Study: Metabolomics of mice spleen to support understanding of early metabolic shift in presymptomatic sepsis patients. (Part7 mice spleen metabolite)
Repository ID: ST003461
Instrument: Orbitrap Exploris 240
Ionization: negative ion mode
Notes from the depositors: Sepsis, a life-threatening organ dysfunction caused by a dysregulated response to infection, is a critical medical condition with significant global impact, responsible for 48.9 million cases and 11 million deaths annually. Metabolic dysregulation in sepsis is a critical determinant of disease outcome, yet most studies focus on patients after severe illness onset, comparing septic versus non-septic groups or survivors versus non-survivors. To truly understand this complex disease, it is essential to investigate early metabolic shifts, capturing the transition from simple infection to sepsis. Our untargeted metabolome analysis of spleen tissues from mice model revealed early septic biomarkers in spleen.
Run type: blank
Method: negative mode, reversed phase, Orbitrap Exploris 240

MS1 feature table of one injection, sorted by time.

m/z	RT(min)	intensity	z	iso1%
657.717	13.63	3.9e4	-	-
191.946	13.63	3.5e4	-	-
204.974	13.63	2.9e4	-	-
187.098	13.63	2.6e4	-	-
557.871	13.64	4.5e4	-	-
778.711	13.64	3.0e4	-	-
204.897	13.64	2.7e4	-	-
130.939	13.64	2.7e4	-	-
174.926	13.65	3.4e4	-	-
333.864	13.65	2.7e4	-	-
187.947	13.65	2.6e4	-	-
654.720	13.66	3.5e4	-	-
454.135	13.66	3.3e4	-	-
244.884	13.66	3.0e4	-	-
177.962	13.66	2.7e4	-	-
211.911	13.66	2.6e4	-	-
117.000	13.66	2.6e4	-	-
463.890	13.67	4.0e4	-	-
306.908	13.67	3.6e4	-	-
517.779	13.67	3.5e4	-	-
266.897	13.67	3.4e4	-	-
292.883	13.67	3.1e4	-	-
177.952	13.67	3.1e4	-	-
134.875	13.67	3.0e4	-	-
236.920	13.67	2.7e4	-	-
168.836	13.68	4.3e4	-	-
218.952	13.68	4.1e4	-	-
181.907	13.68	4.0e4	-	-
624.707	13.68	3.8e4	-	-
744.784	13.68	3.2e4	-	-
507.876	13.68	3.1e4	-	-
152.978	13.68	3.0e4	-	-
142.929	13.68	2.7e4	-	-
480.793	13.68	2.7e4	-	-
538.826	13.68	2.5e4	-	-
102.934	13.70	7.5e4	-	-
464.802	13.70	3.6e4	-	-
262.858	13.70	3.6e4	-	-
101.981	13.70	3.4e4	-	-
404.954	13.70	3.2e4	-	-
